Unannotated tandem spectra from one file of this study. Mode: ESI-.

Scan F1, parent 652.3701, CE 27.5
strong (>30%): 61.9883

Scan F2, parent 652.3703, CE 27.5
strong (>30%): 61.9883 78.9590
weak (<5%): 447.1346

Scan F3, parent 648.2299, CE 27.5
strong (>30%): 61.9883

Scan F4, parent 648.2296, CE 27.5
strong (>30%): 61.9883

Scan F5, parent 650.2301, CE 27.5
strong (>30%): 61.9883

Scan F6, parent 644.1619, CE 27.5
strong (>30%): 96.9603 111.0449 127.0401 132.0310 155.0347 166.9473 250.0717 460.7680

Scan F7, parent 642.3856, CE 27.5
strong (>30%): 61.9883
medium (5-30%): 579.3904

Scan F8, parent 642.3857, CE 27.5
strong (>30%): 61.9883
medium (5-30%): 579.3899

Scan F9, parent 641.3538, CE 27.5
strong (>30%): 211.1338
medium (5-30%): 183.1388 212.1374
weak (<5%): 447.2231

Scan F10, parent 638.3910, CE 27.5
strong (>30%): 61.9883

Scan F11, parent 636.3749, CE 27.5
strong (>30%): 61.9883

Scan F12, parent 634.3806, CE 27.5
strong (>30%): 61.9883

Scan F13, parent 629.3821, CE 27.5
strong (>30%): 223.1339 255.2330
medium (5-30%): 78.9590 110.9853 167.0115 195.1390 205.1232 224.1374 423.2524 629.3824

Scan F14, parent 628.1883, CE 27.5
strong (>30%): 61.9883

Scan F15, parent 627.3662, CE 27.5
strong (>30%): 223.1338 391.1524
medium (5-30%): 78.9591 110.9852 167.0114 185.0220 195.1387 205.1228 253.2173 392.1552

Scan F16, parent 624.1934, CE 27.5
strong (>30%): 61.9883
medium (5-30%): 150.0322 151.0402 209.1183 231.0661 263.0924 365.1031 383.1129 529.1716 561.2010

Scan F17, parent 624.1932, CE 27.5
strong (>30%): 61.9883
medium (5-30%): 231.0663 365.1022 383.1142 529.1713

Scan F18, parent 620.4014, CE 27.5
strong (>30%): 61.9883
weak (<5%): 78.9592

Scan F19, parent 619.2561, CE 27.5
strong (>30%): 459.1823 518.1956 533.2191 619.2559
medium (5-30%): 416.1642 460.1870 473.1981 532.2118 534.2215 587.2288

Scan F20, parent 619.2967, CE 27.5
strong (>30%): 88.9881
medium (5-30%): 60.9930 61.9883 89.0245
weak (<5%): 78.9589 88.0040 383.2216

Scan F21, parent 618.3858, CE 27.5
strong (>30%): 61.9883
medium (5-30%): 555.3892
weak (<5%): 255.2332

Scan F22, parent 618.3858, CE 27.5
strong (>30%): 61.9883

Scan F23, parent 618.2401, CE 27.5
strong (>30%): 61.9883

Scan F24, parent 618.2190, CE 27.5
strong (>30%): 61.9883
medium (5-30%): 125.0245 150.0323 165.0556 195.0658
weak (<5%): 137.0248 149.0246

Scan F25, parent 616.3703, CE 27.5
strong (>30%): 61.9883
medium (5-30%): 553.3740

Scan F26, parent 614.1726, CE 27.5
strong (>30%): 61.9883

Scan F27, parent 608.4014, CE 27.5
strong (>30%): 61.9883

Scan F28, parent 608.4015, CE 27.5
strong (>30%): 61.9883

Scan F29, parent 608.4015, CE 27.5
strong (>30%): 61.9883

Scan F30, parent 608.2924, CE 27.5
strong (>30%): 61.9883

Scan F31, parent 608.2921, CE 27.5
strong (>30%): 61.9883

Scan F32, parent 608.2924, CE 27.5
strong (>30%): 61.9883

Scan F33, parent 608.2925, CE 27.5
strong (>30%): 61.9883

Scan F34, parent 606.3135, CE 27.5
strong (>30%): 61.9883

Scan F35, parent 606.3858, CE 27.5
strong (>30%): 61.9883

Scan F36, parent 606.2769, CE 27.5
strong (>30%): 61.9883

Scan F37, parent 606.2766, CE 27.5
strong (>30%): 61.9883

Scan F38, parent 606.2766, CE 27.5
strong (>30%): 61.9883

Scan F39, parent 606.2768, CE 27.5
strong (>30%): 61.9883

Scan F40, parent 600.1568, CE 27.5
strong (>30%): 61.9883

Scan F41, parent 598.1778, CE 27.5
strong (>30%): 61.9883

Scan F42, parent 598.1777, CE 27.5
strong (>30%): 61.9883
weak (<5%): 137.0244

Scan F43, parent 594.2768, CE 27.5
strong (>30%): 61.9883

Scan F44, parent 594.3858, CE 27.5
strong (>30%): 61.9883

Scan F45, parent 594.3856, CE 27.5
strong (>30%): 61.9883
weak (<5%): 69.1464

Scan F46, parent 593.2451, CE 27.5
strong (>30%): 88.9881
medium (5-30%): 60.9931 225.1605 451.3282

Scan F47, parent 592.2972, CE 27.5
strong (>30%): 61.9883

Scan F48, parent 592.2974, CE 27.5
strong (>30%): 61.9883

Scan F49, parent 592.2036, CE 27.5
strong (>30%): 106.0662 150.0560 194.0458
medium (5-30%): 61.9883 592.2030

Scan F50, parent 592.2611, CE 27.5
strong (>30%): 61.9883

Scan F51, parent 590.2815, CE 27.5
strong (>30%): 61.9883

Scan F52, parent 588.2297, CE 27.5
strong (>30%): 61.9883

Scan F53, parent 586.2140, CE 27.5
strong (>30%): 523.2181
medium (5-30%): 61.9883 123.0088 125.0245 151.0037 169.0143 524.2213

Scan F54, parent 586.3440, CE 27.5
strong (>30%): 61.9883

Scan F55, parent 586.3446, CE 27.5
strong (>30%): 61.9883

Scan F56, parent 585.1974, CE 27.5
strong (>30%): 217.0656
medium (5-30%): 218.0689
weak (<5%): 61.9883

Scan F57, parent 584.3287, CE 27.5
strong (>30%): 61.9883

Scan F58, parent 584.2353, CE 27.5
strong (>30%): 61.9883
medium (5-30%): 150.0323 165.0557 217.0658
weak (<5%): 195.0662

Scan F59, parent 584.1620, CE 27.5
strong (>30%): 61.9883

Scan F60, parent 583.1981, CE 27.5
strong (>30%): 78.9590 115.9208 152.9957 196.8946 583.1979
medium (5-30%): 116.9286 178.8842 179.8922 180.8999 236.9257

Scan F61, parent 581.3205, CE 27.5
strong (>30%): 61.9883

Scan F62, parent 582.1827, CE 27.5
strong (>30%): 61.9883

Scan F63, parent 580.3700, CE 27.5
strong (>30%): 61.9883

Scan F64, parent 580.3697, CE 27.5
strong (>30%): 61.9883

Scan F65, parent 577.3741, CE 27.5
strong (>30%): 183.1389 293.2123
medium (5-30%): 165.1285 209.1184 227.1288 301.1662 577.3740
weak (<5%): 59.0138 223.1344

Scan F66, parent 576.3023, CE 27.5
strong (>30%): 61.9883

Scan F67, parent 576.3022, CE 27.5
strong (>30%): 61.9883

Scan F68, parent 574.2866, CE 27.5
strong (>30%): 61.9883

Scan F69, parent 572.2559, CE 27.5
strong (>30%): 61.9883

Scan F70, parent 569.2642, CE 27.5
strong (>30%): 116.9286
medium (5-30%): 99.9259

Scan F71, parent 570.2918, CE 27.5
strong (>30%): 61.9883

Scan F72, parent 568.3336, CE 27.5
strong (>30%): 61.9883

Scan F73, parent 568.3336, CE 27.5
strong (>30%): 61.9883

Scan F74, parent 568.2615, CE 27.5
strong (>30%): 61.9883
medium (5-30%): 195.0297 255.0508

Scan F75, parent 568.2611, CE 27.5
strong (>30%): 61.9883

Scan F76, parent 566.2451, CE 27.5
strong (>30%): 61.9883

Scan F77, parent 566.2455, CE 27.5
strong (>30%): 61.9883

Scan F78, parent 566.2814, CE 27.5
strong (>30%): 61.9883

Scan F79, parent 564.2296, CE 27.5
strong (>30%): 61.9883
medium (5-30%): 68.9957 116.9287 125.0244
weak (<5%): 112.9856

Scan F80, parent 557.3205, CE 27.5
strong (>30%): 61.9883

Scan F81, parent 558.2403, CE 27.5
strong (>30%): 61.9883

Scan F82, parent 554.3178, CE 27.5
strong (>30%): 61.9883
medium (5-30%): 80.9651 225.0073
weak (<5%): 94.9810 164.9863

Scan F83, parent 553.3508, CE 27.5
strong (>30%): 61.9882 73.0409 88.0709 110.1143 133.9095 487.4608

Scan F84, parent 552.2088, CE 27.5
strong (>30%): 61.9883
medium (5-30%): 243.0660 244.0693

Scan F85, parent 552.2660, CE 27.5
strong (>30%): 61.9883

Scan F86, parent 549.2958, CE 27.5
strong (>30%): 96.9601
weak (<5%): 78.9591

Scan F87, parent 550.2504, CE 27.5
strong (>30%): 61.9883

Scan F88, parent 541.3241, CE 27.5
strong (>30%): 88.9880
medium (5-30%): 60.9930
weak (<5%): 89.0244

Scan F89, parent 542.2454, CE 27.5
strong (>30%): 61.9883

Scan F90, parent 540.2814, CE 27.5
strong (>30%): 61.9883
weak (<5%): 119.0503

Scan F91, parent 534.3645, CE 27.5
strong (>30%): 61.9883

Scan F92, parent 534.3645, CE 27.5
strong (>30%): 61.9883

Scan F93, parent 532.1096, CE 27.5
strong (>30%): 61.9883

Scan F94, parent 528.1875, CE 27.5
strong (>30%): 61.9883

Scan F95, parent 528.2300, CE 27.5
strong (>30%): 61.9883

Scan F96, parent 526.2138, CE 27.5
strong (>30%): 61.9883

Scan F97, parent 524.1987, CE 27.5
strong (>30%): 61.9883

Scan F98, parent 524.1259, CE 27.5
strong (>30%): 61.9883

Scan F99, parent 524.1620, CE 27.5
strong (>30%): 61.9883

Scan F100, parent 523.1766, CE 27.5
strong (>30%): 78.9590 179.8922 193.9075 196.8947 523.1770
medium (5-30%): 99.9256 115.9208 116.9285 178.8845 194.9156

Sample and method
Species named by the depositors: Saraca dives
Acquired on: Q Exactive
Study: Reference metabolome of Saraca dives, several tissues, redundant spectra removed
